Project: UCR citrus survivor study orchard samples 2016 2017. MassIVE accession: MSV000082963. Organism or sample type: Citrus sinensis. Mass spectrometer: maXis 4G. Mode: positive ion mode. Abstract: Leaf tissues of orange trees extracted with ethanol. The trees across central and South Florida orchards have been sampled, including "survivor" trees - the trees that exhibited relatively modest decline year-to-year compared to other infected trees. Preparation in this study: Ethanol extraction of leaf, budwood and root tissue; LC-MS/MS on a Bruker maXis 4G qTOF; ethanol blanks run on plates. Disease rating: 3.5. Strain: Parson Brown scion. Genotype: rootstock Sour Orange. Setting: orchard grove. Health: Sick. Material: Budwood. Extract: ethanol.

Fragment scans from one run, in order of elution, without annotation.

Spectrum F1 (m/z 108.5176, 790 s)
strong (>30%): 108.053 108.517
medium (5-30%): 108.080 108.480 108.949

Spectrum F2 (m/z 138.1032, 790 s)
strong (>30%): 138.104
medium (5-30%): 80.951 97.038 98.091 115.961 116.945 116.971 119.955 124.072

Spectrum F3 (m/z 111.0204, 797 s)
strong (>30%): 88.005 97.009 106.012
medium (5-30%): 78.999 82.064 89.002 98.005 100.011 108.861 109.015
weak (<5%): 101.013

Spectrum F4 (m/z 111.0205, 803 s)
strong (>30%): 97.010 98.007 106.015 109.020
medium (5-30%): 88.004 100.012 107.015 111.021
weak (<5%): 108.010

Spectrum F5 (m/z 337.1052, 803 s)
strong (>30%): 337.104
medium (5-30%): 80.945 139.010 154.126 162.907 291.129 293.868 296.195 296.330 317.127 335.170 335.234
weak (<5%): 113.049 200.863 281.185 331.955 335.058

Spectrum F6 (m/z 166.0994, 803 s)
strong (>30%): 125.081 166.101
medium (5-30%): 107.053 109.078 123.088 124.091 126.051 145.078 149.939

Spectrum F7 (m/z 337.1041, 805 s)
strong (>30%): 337.107
medium (5-30%): 99.040 107.901 107.966 184.886 184.980 229.081 252.877 277.053 317.171 335.223 335.306
weak (<5%): 108.019 190.902

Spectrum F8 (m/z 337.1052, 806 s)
strong (>30%): 337.105
medium (5-30%): 82.944 90.976 158.964 162.909 167.919 190.904 254.959 254.982 273.112 280.898 290.186 292.173 294.935 335.184 335.298
weak (<5%): 170.025 194.084

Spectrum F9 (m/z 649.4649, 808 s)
strong (>30%): 649.467
medium (5-30%): 241.216 409.256 647.434
weak (<5%): 90.975 169.050 175.928 184.884 242.219 262.897 314.845 344.817 407.770 408.382 410.261 420.771 449.282 450.309

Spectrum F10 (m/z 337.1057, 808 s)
strong (>30%): 337.107
medium (5-30%): 108.045 147.117 226.953 274.928 335.169
weak (<5%): 111.118 244.837 280.996 288.874 334.961 335.122 335.204 335.257

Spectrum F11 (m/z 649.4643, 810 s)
strong (>30%): 649.465
medium (5-30%): 409.255 410.254 449.289 647.429
weak (<5%): 133.082 241.162 282.307 320.860 354.975 357.901 390.239 409.015 450.289 517.163 556.762 562.919 604.433

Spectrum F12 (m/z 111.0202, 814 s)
strong (>30%): 97.010 106.015 109.019
medium (5-30%): 79.996 88.003 89.004 96.011 98.007 100.109 107.015 111.020

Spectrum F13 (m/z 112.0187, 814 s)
strong (>30%): 97.010 98.006 106.014
medium (5-30%): 78.998 79.998 82.053 88.006 89.001 99.004 100.006 107.012 109.018 110.012
weak (<5%): 88.044 95.061

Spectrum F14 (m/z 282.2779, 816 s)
strong (>30%): 240.271 282.275
medium (5-30%): 75.057 80.949 90.977 97.101 109.104 121.100 125.134 173.100 177.063 215.104 217.084 233.899 236.073 240.133 256.882 279.908

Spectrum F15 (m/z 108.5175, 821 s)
strong (>30%): 108.083
medium (5-30%): 107.961 108.054 108.908

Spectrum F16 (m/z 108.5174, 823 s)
strong (>30%): 97.009

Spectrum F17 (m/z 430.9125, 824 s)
strong (>30%): 226.951
medium (5-30%): 90.976 129.988 132.983 158.965 176.987 189.096 204.028 208.894 226.901 294.938 324.806 362.116 362.917 383.325 428.226 429.255 429.310

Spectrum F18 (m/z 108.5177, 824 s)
strong (>30%): 100.507 108.519

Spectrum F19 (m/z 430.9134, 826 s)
strong (>30%): 90.976 226.951
medium (5-30%): 126.975 128.062 138.897 148.990 158.969 162.957 184.888 218.897 226.907 233.015 294.000 343.088 362.934 363.191 428.239 429.278

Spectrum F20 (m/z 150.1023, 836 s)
strong (>30%): 80.948 150.104
medium (5-30%): 105.036 107.049 133.076
weak (<5%): 108.902 123.089 133.930

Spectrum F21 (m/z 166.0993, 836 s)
strong (>30%): 124.089 125.086 166.099
medium (5-30%): 83.060 84.043 107.060 108.057 123.087 125.067 136.098 139.981 142.069 148.086 150.077

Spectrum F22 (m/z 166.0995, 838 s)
strong (>30%): 166.097
medium (5-30%): 80.949 82.946 98.917 108.040 110.085 120.968 122.084 124.089 125.078
weak (<5%): 107.060 114.016 123.091 148.082

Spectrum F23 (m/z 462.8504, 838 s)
strong (>30%): 158.963 226.952
medium (5-30%): 90.976 135.004 190.901 200.943 208.894 259.140 277.885 290.133 293.053 296.874 326.071 326.938 360.767 393.956 399.171 461.037

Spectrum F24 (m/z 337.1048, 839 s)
strong (>30%): 337.104
medium (5-30%): 107.968 135.004 184.889 222.957 226.946 268.962 280.232 332.755 335.192

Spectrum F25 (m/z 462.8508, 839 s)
strong (>30%): 90.976 158.964 226.953
medium (5-30%): 172.982 190.904 223.954 274.895 294.997 296.067 296.867 308.883 360.863 392.954 396.984 397.023 414.771 461.288 461.318

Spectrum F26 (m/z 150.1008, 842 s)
strong (>30%): 150.102
medium (5-30%): 80.946 82.945 83.062 109.077 118.939

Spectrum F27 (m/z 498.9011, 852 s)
strong (>30%): 226.953
medium (5-30%): 81.072 90.978 158.966 203.110 210.117 252.875 281.002 284.812 292.072 294.944 296.018 296.877 360.163 362.924 450.841 495.806 496.333

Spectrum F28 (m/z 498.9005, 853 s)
strong (>30%): 158.966 226.949 362.921
medium (5-30%): 91.982 162.993 178.096 203.006 280.902 294.938 320.880 339.163 361.004 365.018 388.854 429.061 430.059 430.933 449.871

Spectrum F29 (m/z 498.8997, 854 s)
strong (>30%): 90.977 158.964 226.948 362.930
medium (5-30%): 148.981 165.917 190.900 203.128 252.876 259.924 262.865 269.875 319.789 330.940 362.865 363.924 430.906 433.015

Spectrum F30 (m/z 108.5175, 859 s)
strong (>30%): 80.940

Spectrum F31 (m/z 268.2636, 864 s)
strong (>30%): 80.952 111.114 125.134 191.173 207.067 226.254
medium (5-30%): 140.969 158.965 224.974

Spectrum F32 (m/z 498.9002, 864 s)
strong (>30%): 90.978 158.964 226.951
medium (5-30%): 80.947 91.979 159.971 184.888 190.899 214.932 238.047 239.035 245.150 294.939 362.924 384.765 430.985 431.931 457.273

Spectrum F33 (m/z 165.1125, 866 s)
strong (>30%): 165.111
medium (5-30%): 107.062 123.063 123.089 124.089 125.082 126.094 137.106 147.089 148.073 148.087 149.076

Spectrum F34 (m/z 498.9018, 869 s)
strong (>30%): 158.964 226.952 362.925
medium (5-30%): 90.975 107.965 184.887 214.120 226.050 227.961 243.939 277.918 284.808 306.871 326.887 333.846 384.276 406.812 430.918

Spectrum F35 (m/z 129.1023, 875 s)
strong (>30%): 87.089 129.100
medium (5-30%): 88.075 118.966 119.959

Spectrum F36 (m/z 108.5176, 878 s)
strong (>30%): 86.507 97.007 99.511 108.518

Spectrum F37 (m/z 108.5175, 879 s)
strong (>30%): 98.014
medium (5-30%): 76.934 89.008 96.009 97.009 99.943 100.015 106.013

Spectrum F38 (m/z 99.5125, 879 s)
strong (>30%): 88.005 97.010
medium (5-30%): 79.000 89.002 96.012 98.006

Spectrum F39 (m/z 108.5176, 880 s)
strong (>30%): 98.014
medium (5-30%): 86.006 87.005 96.009 97.011 99.016 99.950 106.012
weak (<5%): 90.948

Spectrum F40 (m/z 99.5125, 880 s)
strong (>30%): 97.010
medium (5-30%): 87.004 88.004 89.001 96.009 98.006
weak (<5%): 74.936

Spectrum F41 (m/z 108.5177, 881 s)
strong (>30%): 87.005 96.008 98.014
medium (5-30%): 86.007 88.024 89.011 95.030 97.033 100.025 106.017
weak (<5%): 97.012

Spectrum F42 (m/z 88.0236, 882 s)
strong (>30%): 86.007 86.506

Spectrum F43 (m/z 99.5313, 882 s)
strong (>30%): 87.005 88.004 96.010 97.010
medium (5-30%): 79.020 88.023 90.947 98.007
weak (<5%): 87.875

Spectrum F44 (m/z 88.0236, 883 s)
strong (>30%): 83.946 84.001 86.005

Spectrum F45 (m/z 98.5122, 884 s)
strong (>30%): 87.005 96.010 97.009
medium (5-30%): 74.939 87.089 90.949 95.019
weak (<5%): 77.999 86.022

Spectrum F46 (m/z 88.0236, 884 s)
strong (>30%): 77.998 86.007

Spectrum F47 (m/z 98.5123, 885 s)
strong (>30%): 87.005 96.010
medium (5-30%): 78.000 86.005 90.947 95.012 97.008
weak (<5%): 88.023

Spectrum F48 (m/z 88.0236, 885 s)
strong (>30%): 77.999 86.007

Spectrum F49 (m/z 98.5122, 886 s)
strong (>30%): 87.005 96.010
medium (5-30%): 90.950 95.013 97.010
weak (<5%): 78.000 86.006

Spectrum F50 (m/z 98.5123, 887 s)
strong (>30%): 87.004 96.009
medium (5-30%): 77.999
weak (<5%): 97.010

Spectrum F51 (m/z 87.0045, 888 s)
strong (>30%): 84.993 87.001

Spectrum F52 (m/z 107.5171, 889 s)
strong (>30%): 86.007 95.012
medium (5-30%): 78.001 86.084 87.006 92.964 96.017 97.008 98.017 99.016 99.949 104.018

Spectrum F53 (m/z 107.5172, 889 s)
strong (>30%): 86.007 87.005 95.011 98.017
medium (5-30%): 74.943 77.001 84.011 88.025 88.952 95.027 97.955 98.950 104.016

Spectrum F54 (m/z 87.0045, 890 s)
strong (>30%): 77.001 78.002 87.004

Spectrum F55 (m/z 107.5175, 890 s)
strong (>30%): 86.006 95.010
medium (5-30%): 77.002 79.000 82.931 87.006 96.007 104.017 104.038
weak (<5%): 97.954 98.039

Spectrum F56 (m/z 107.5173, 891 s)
strong (>30%): 86.007 95.012 96.010
medium (5-30%): 85.866 87.005 88.957 93.020 97.010 98.017 104.031

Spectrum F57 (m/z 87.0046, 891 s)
strong (>30%): 86.007 87.005
medium (5-30%): 85.521

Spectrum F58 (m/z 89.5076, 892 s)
strong (>30%): 87.004

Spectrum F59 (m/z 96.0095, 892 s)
strong (>30%): 86.005 96.011
medium (5-30%): 87.003 94.012

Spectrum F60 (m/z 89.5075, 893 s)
strong (>30%): 87.004

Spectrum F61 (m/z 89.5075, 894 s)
strong (>30%): 87.005
medium (5-30%): 77.999 86.007

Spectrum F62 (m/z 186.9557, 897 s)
strong (>30%): 117.979 145.928 181.950
medium (5-30%): 90.948 97.968 105.937 114.973 118.941 119.949 119.976 128.951 136.953 146.962 153.952 154.962 161.971 163.943 178.919

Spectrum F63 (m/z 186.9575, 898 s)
strong (>30%): 90.948 118.943 128.951 136.952 145.925 163.942 181.950
medium (5-30%): 89.941 100.944 103.937 114.972 117.978 119.950 119.976 126.968 135.945 146.958 159.967

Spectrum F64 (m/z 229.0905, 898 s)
strong (>30%): 163.943 181.950 186.956 204.967
medium (5-30%): 90.934 90.947 105.933 114.972 115.055 118.966 128.944 129.065 146.962 175.039 182.951 185.056 211.076 213.059

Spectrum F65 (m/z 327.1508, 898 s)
strong (>30%): 246.863 263.907 281.917 282.884 285.113
medium (5-30%): 182.884 187.044 214.916 242.057 245.900 250.826 264.862 265.904 271.102 280.876 284.893 302.901 306.876

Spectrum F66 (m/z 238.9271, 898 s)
strong (>30%): 186.937 213.925
medium (5-30%): 84.043 90.953 139.887 151.919 159.974 168.927 169.057 169.914 183.912 192.941 195.904 201.928 204.947 205.949 231.883 231.937

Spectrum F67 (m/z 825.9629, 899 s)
strong (>30%): 825.965
medium (5-30%): 166.032 191.964 212.954 228.915 236.955 250.916 263.875 263.905 272.941 357.902 431.934 451.911 469.927 471.923 693.951 694.958 706.841

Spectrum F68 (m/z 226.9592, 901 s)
strong (>30%): 163.941 181.950 186.953 204.966
medium (5-30%): 91.056 114.972 116.970 118.946 128.951 136.953 138.963 145.931 146.962 157.065 159.969 161.946 174.991 175.037

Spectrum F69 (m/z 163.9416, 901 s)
strong (>30%): 84.960
medium (5-30%): 102.949 107.952 116.969 117.964 117.979 119.980 120.981 121.971 123.052 125.988 134.982 141.955 143.958 148.017 149.984 156.954 159.970

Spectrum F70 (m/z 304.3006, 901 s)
strong (>30%): 263.904 281.920 304.299
medium (5-30%): 80.050 97.971 210.920 214.917 226.896 227.885 229.885 235.872 256.890 261.910 267.913 270.944 282.884 286.911 298.881

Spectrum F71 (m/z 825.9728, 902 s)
strong (>30%): 825.973
medium (5-30%): 79.055 228.921 252.937 259.959 263.901 319.940 339.904 386.853 469.931 474.801 563.885 578.975 581.933 693.955 722.617 753.673 769.407
